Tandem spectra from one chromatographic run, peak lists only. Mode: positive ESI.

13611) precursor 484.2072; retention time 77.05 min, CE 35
s (> 50 %) at m/z 304.1160 440.3190 448.2940 466.2759 467.4220.
m (10–50 %) at m/z 204.0838 227.2142 290.2934 303.0818 343.3082 361.2146 371.1795 375.2204 403.2930 440.9733 449.4720 465.1353 475.2419.

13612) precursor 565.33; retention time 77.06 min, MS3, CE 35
s (> 50 %) at m/z 523.3596 550.3251.
m (10–50 %) at m/z 537.3472 547.3684.
w (≤ 10 %) at m/z 384.4117 397.2170 492.3685 505.3455 506.4343 507.6545 522.3469 524.4281 548.3569 551.4492.

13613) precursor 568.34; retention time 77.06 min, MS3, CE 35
s (> 50 %) at m/z 553.3168.
m (10–50 %) at m/z 509.3307 554.4456.
w (≤ 10 %) at m/z 481.4694 495.3212 496.4158 510.3229 540.3115 550.3135.

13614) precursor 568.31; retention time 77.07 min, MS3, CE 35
s (> 50 %) at m/z 553.3015.
m (10–50 %) at m/z 509.3399 554.3758.
w (≤ 10 %) at m/z 481.2892 495.4958 496.3828 510.4086 550.4070.

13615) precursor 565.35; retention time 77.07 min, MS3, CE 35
s (> 50 %) at m/z 523.3586 550.3091.
m (10–50 %) at m/z 524.3239 537.3332 547.3349 548.3744 551.3278.
w (≤ 10 %) at m/z 397.2565 505.2889 506.4396 507.2825 522.4471 538.3209.

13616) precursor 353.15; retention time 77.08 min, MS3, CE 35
s (> 50 %) at m/z 303.2061 321.2113.
m (10–50 %) at m/z 293.1126 335.1782.
w (≤ 10 %) at m/z 148.8594 177.0866 305.1971.

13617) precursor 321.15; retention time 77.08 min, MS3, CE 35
s (> 50 %) at m/z 303.2686.
m (10–50 %) at m/z 293.1772.
w (≤ 10 %) at m/z 149.0245.

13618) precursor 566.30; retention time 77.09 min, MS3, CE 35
s (> 50 %) at m/z 524.3400 551.3874.
m (10–50 %) at m/z 523.2535 538.2739 548.2787 552.3919.
w (≤ 10 %) at m/z 385.3210 398.4600 506.4258 507.4512 525.3002 539.3824 549.3898 550.7089.

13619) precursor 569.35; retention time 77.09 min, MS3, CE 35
s (> 50 %) at m/z 554.3137.
m (10–50 %) at m/z 510.2282 555.3801.
w (≤ 10 %) at m/z 482.2355 496.4665 511.3699.

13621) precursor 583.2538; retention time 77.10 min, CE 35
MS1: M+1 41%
s (> 50 %) at m/z 565.3358 566.3284 568.3307.
m (10–50 %) at m/z 402.2622 548.3358 569.3405.
w (≤ 10 %) at m/z 297.2468 352.2929 403.2062 522.6355 523.4409 524.5250 539.2828 547.3925 549.3814 553.3035 567.4052 570.4501.

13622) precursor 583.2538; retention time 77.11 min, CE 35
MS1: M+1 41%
s (> 50 %) at m/z 566.3329 569.2870.
m (10–50 %) at m/z 403.3469 549.3315 567.3771 570.3943.
w (≤ 10 %) at m/z 402.3656 524.3902 525.4105 538.4361 548.3734 550.2899 554.4283 571.3098.

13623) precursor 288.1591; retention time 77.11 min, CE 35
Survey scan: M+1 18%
s (> 50 %) at m/z 202.9864.
m (10–50 %) at m/z 85.9787 134.9848.
w (≤ 10 %) at m/z 270.2635.

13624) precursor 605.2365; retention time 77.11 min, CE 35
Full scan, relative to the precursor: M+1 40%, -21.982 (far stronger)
s (> 50 %) at m/z 561.3441 588.3483.
m (10–50 %) at m/z 544.4373 546.3233 562.3747 586.2664 587.3867 589.3052.
w (≤ 10 %) at m/z 319.1926 320.3076 395.2697 439.3322 502.3925 517.4282 543.3034 545.3327 547.3166 590.2745.

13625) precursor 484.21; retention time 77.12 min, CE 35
s (> 50 %) at m/z 303.0667 304.3087 448.3919 456.2964 466.2891 467.2609.
m (10–50 %) at m/z 180.8947 305.2463 343.2704 407.2728 411.1979 412.1589 422.2715 424.0295 437.8445 447.0254 452.6754 465.3620.

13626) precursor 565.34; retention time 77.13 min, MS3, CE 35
s (> 50 %) at m/z 523.3232 550.3482.
m (10–50 %) at m/z 524.4138 537.2297 547.3735 551.4300.
w (≤ 10 %) at m/z 384.2322 397.1409 492.3591 505.3182 506.4146 508.3162 522.2567 530.4085 538.2690 548.4615.

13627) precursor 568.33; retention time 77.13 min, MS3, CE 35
s (> 50 %) at m/z 553.3038.
m (10–50 %) at m/z 509.3294 510.2772 554.3389.
w (≤ 10 %) at m/z 481.3851 482.4843 496.4105.

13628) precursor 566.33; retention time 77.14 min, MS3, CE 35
s (> 50 %) at m/z 524.3484 551.2762.
m (10–50 %) at m/z 523.2439 525.4312 538.3897 548.3135 552.4241.
w (≤ 10 %) at m/z 398.2584 493.5493 506.3914 507.4392 539.4555 549.3173.

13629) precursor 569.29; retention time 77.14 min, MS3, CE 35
s (> 50 %) at m/z 554.3211.
m (10–50 %) at m/z 510.3228 553.5385 555.3586.
w (≤ 10 %) at m/z 482.4244 496.3426 509.4073 511.3847 541.2963 551.3134.

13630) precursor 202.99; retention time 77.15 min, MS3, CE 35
s (> 50 %) at m/z 135.0236.
m (10–50 %) at m/z 144.9361 172.9303 175.0862 185.0564.
w (≤ 10 %) at m/z 117.1821 130.7610 161.0578.

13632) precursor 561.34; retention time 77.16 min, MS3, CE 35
s (> 50 %) at m/z 517.3536 543.3150.
m (10–50 %) at m/z 380.5547 392.3679 393.5304 439.3571 440.3049 518.4061 544.4243 546.2888 547.0860.
w (≤ 10 %) at m/z 309.3845 382.3266 394.4263 489.3781 502.3353 519.5460 528.2363.

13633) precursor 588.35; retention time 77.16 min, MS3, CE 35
s (> 50 %) at m/z 544.3410.
m (10–50 %) at m/z 529.2013 545.3569 570.3645.
w (≤ 10 %) at m/z 258.1148 304.1198 374.9880 377.4030 394.4563 438.1475 459.3832 485.4044 517.6268 526.3733 546.3909.

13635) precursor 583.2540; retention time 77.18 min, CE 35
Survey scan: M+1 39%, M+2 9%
s (> 50 %) at m/z 566.3134 569.3304.
m (10–50 %) at m/z 403.3884 549.3229 567.3852 570.3740.
w (≤ 10 %) at m/z 353.2294 402.2829 404.4239 523.4861 524.3986 540.4169 548.2891 550.3723 554.4264 568.4245 571.3004.

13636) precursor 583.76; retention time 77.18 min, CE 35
s (> 50 %) at m/z 565.3583 568.2828.
m (10–50 %) at m/z 402.2618 548.3066 566.3394 569.3260.
w (≤ 10 %) at m/z 352.1841 403.3487 415.4095 523.3546 524.2964 539.4096 547.4251 549.3734 553.4410.

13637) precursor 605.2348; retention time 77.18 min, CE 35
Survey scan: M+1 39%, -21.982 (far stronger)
s (> 50 %) at m/z 561.3395.
m (10–50 %) at m/z 543.3925 544.3509 562.4250 587.3062 588.3633 589.2877.
w (≤ 10 %) at m/z 319.2607 395.3473 425.2969 439.2997 440.3297 517.4421 518.3329 531.4865 546.4366 586.3193 590.2546.

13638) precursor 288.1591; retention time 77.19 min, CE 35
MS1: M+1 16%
s (> 50 %) at m/z 134.9796 202.9748.
m (10–50 %) at m/z 85.9586.
w (≤ 10 %) at m/z 128.1156 161.0725 166.0984 270.1654 278.8793.

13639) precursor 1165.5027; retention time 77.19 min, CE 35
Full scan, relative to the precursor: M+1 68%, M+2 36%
s (> 50 %) at m/z 583.4264.
m (10–50 %) at m/z 565.3516.
w (≤ 10 %) at m/z 329.1877 463.6824 479.2949 493.5115 506.5049 508.4758 521.3125 523.5872 535.6516 537.4328 547.1931 553.3099 568.1813.

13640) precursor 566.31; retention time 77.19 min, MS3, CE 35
s (> 50 %) at m/z 524.3581 551.2966.
m (10–50 %) at m/z 523.3870 538.4902 548.3456 552.3821.
w (≤ 10 %) at m/z 398.1994 493.3798 506.4265 507.3587 525.2906 549.3345.

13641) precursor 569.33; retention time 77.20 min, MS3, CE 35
s (> 50 %) at m/z 554.3447.
m (10–50 %) at m/z 510.2424 555.4866.
w (≤ 10 %) at m/z 482.3974 496.3648 511.3031 540.4044 551.3126 553.4034.

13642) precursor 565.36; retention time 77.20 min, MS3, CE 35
s (> 50 %) at m/z 523.2719 550.3690.
m (10–50 %) at m/z 524.3918 537.3971 547.3640 551.4368.
w (≤ 10 %) at m/z 384.4515 397.2655 506.5638 548.3690.

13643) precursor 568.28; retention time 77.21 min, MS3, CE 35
s (> 50 %) at m/z 553.2986.
m (10–50 %) at m/z 509.3380 554.3425.
w (≤ 10 %) at m/z 481.3561 495.3188 510.3600 549.2499 550.4641.

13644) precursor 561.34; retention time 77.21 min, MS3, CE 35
s (> 50 %) at m/z 517.3791 546.3909.
m (10–50 %) at m/z 372.4382 392.3980 394.4389 395.2999 439.3174 440.2404 518.4312 543.5009 544.4401 547.4698.
w (≤ 10 %) at m/z 276.1183 380.0533 425.4344 441.1652 488.4922 545.3591.

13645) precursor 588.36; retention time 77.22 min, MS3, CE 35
s (> 50 %) at m/z 544.3331.
m (10–50 %) at m/z 529.1777 545.4681 570.3234.
w (≤ 10 %) at m/z 306.5175 320.4184 375.2430 423.2081 424.3416 470.2957 482.4547 484.0073 500.3486 514.4380 515.3455 516.4062 526.2281 530.2800.

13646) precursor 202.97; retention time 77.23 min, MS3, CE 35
s (> 50 %) at m/z 134.9806.
m (10–50 %) at m/z 145.0865 173.0504 175.1134.
w (≤ 10 %) at m/z 130.8212 160.8522 185.0693.

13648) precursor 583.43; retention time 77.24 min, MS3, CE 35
s (> 50 %) at m/z 565.3390 568.3272.
m (10–50 %) at m/z 402.3831.
w (≤ 10 %) at m/z 256.7513 352.3111 523.1769 547.3969 548.4273 553.3224 566.3609.

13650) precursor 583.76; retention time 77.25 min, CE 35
s (> 50 %) at m/z 565.3294 568.3263.
m (10–50 %) at m/z 402.2568 548.3397 566.3314 569.4134.
w (≤ 10 %) at m/z 352.2800 403.3719 522.4743 523.3659 524.3325 547.3426 549.4633 553.3683.

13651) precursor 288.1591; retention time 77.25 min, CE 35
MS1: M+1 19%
s (> 50 %) at m/z 134.9178 203.1029.
m (10–50 %) at m/z 85.9955 161.0761.
w (≤ 10 %) at m/z 112.0126 131.0976 139.9858 152.1785 166.1708 173.0660 174.9332 270.1953.

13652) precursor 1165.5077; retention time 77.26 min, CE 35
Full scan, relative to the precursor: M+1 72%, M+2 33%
s (> 50 %) at m/z 583.3517.
m (10–50 %) at m/z 565.4229.
w (≤ 10 %) at m/z 494.1127 506.3717 509.4412 523.2493 535.3599 537.6655 548.1368 550.5001 553.2678 568.3162 1045.1719.

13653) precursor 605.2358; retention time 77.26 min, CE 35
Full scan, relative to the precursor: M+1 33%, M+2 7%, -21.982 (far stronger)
s (> 50 %) at m/z 561.3622 588.3133.
m (10–50 %) at m/z 544.3141 562.3479 587.3438 589.3247.
w (≤ 10 %) at m/z 309.1870 319.2017 395.3263 424.0463 437.2256 439.2618 440.2117 502.3640 517.2657 543.3420 546.3819 590.3473.

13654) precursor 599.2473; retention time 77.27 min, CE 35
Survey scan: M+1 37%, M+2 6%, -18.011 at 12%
s (> 50 %) at m/z 464.2566.
m (10–50 %) at m/z 476.3045 555.3689 557.5192 571.3277 581.4067.
w (≤ 10 %) at m/z 418.2369 448.3845 462.3414 539.3725 552.4882 553.3614 556.8945 563.4120 570.3416 580.3477 582.3874 584.3721.

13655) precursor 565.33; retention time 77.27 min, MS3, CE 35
s (> 50 %) at m/z 523.3687 550.3240.
m (10–50 %) at m/z 522.6763 524.5009 537.2997 547.3011 551.3290.
w (≤ 10 %) at m/z 384.2031 397.3027 505.3865 506.2819 520.3590 521.3330 538.3665 548.2506.

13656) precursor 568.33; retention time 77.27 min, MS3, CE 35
s (> 50 %) at m/z 553.3170.
m (10–50 %) at m/z 509.3231 554.3406.
w (≤ 10 %) at m/z 481.4084 495.3830 496.4771 510.3577 539.4811 540.3207.

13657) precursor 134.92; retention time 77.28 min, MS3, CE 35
s (> 50 %) at m/z 76.9022.

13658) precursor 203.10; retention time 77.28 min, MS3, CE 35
s (> 50 %) at m/z 135.0226.
m (10–50 %) at m/z 145.0483 172.9543 174.8941.
w (≤ 10 %) at m/z 161.1655 171.1440 184.9080.

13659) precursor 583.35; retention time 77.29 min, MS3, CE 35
s (> 50 %) at m/z 565.3458 568.3942.
m (10–50 %) at m/z 402.3647.
w (≤ 10 %) at m/z 297.4437 352.1321 414.1284 415.2125 509.9891 523.2698 524.4617 547.3915 548.3586 550.3460 553.3697 566.3606.

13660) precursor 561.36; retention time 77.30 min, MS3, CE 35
s (> 50 %) at m/z 517.3152 546.3499.
m (10–50 %) at m/z 309.1724 392.1379 395.3958 439.2738 502.4679 518.4111 543.3188 544.3536.
w (≤ 10 %) at m/z 321.0071 380.3410 393.5106 394.5103 438.3516 440.2261 487.5188 547.4038.

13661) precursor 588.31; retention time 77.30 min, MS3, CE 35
s (> 50 %) at m/z 544.4592.
m (10–50 %) at m/z 529.2414 543.8459 545.4417 570.2546.
w (≤ 10 %) at m/z 256.1706 258.2300 377.4659 470.6346 471.7061 485.4133 500.4612 515.3079 516.3258 526.3690 527.3997 530.3058 573.2186.

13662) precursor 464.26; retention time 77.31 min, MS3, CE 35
s (> 50 %) at m/z 404.3479 446.2657.
m (10–50 %) at m/z 283.1651 304.1995 358.2381 386.1787 387.3656 390.5833 391.2141 402.2672 420.5450 428.2810 447.4046 449.3752.
w (≤ 10 %) at m/z 286.2101 343.3256 392.1607 403.3995.

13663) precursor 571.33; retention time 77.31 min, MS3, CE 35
s (> 50 %) at m/z 464.3525.
w (≤ 10 %) at m/z 297.2424 402.2758 448.2876 465.4811 466.4651 543.5339 553.3918 556.3992.

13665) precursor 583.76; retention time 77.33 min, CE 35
s (> 50 %) at m/z 565.3839 568.3118.
m (10–50 %) at m/z 402.2733 566.3543 569.3855.
w (≤ 10 %) at m/z 403.3314 510.2523 523.2858 524.3625 547.4196 548.3548 549.3542.

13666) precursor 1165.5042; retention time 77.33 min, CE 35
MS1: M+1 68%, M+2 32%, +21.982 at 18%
s (> 50 %) at m/z 583.3516.
m (10–50 %) at m/z 565.3730.
w (≤ 10 %) at m/z 508.4155 523.2570 553.3049 568.2664.

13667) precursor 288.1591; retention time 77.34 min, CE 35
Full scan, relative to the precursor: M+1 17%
s (> 50 %) at m/z 134.9200.
m (10–50 %) at m/z 86.0118 135.9683 161.0141 175.0202 202.9809 204.0666.
w (≤ 10 %) at m/z 87.1070 98.0522 112.1076 130.9288 152.0979 153.0330 162.0634 166.0012 176.0794 270.1838 271.1374.

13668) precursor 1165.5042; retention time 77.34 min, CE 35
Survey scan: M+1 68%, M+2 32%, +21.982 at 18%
s (> 50 %) at m/z 583.3683.
m (10–50 %) at m/z 565.3282 584.3574.
w (≤ 10 %) at m/z 494.4255 508.3900 523.2997 553.3834 566.4111 568.2694.

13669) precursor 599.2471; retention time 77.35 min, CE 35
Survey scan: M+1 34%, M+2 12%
s (> 50 %) at m/z 464.3166.
m (10–50 %) at m/z 476.2139 557.3535 571.2092 581.3570.
w (≤ 10 %) at m/z 311.2778 418.2424 447.4415 448.2769 462.2130 539.4018 553.3466 554.2905 555.3992 580.6100 582.4040 583.5292 584.4073.

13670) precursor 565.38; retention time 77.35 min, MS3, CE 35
s (> 50 %) at m/z 523.3770 550.3084.
m (10–50 %) at m/z 522.6964 524.3818 537.3182 547.2824 548.3138 551.3149.
w (≤ 10 %) at m/z 384.2531 397.2847 492.2468 505.2327 506.2770 521.3478 538.3448.

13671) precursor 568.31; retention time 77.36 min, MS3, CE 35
s (> 50 %) at m/z 553.3032.
m (10–50 %) at m/z 509.3618 554.3134.
w (≤ 10 %) at m/z 481.3508 495.3414 496.3715 510.4445 540.4382.

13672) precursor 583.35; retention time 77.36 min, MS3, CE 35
s (> 50 %) at m/z 565.4135 568.3651.
m (10–50 %) at m/z 402.2761 523.1649.
w (≤ 10 %) at m/z 196.2516 326.5448 351.8757 539.2033 539.9300 547.6733 548.3636 566.4541.

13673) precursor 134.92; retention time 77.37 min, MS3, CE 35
s (> 50 %) at m/z 77.1465 118.8719.
m (10–50 %) at m/z 78.9963.

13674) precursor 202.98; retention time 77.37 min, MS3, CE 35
s (> 50 %) at m/z 134.9835.
m (10–50 %) at m/z 145.0756 161.0388 173.0174 175.1231.
w (≤ 10 %) at m/z 85.4500 116.8518 142.9538 184.8686.

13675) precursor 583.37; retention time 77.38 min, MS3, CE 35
s (> 50 %) at m/z 568.3521.
m (10–50 %) at m/z 403.4125 520.1944 523.4099 548.2551 553.5561 565.3680 566.3384 569.4791.
w (≤ 10 %) at m/z 174.0827 278.1559 297.1136 413.8028 415.4523 509.5568 537.2444 547.1711 567.5375.

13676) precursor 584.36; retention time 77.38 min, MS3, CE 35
s (> 50 %) at m/z 566.2881 569.3237.
m (10–50 %) at m/z 223.8462 550.3655 565.1665 568.6191.

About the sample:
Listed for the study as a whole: food metagenome, blank sample
Instrument: LTQ-FT (Thermo Fisher Scientific)
Sample: food: Pork sausage Vienna; organism: food metagenome
Title: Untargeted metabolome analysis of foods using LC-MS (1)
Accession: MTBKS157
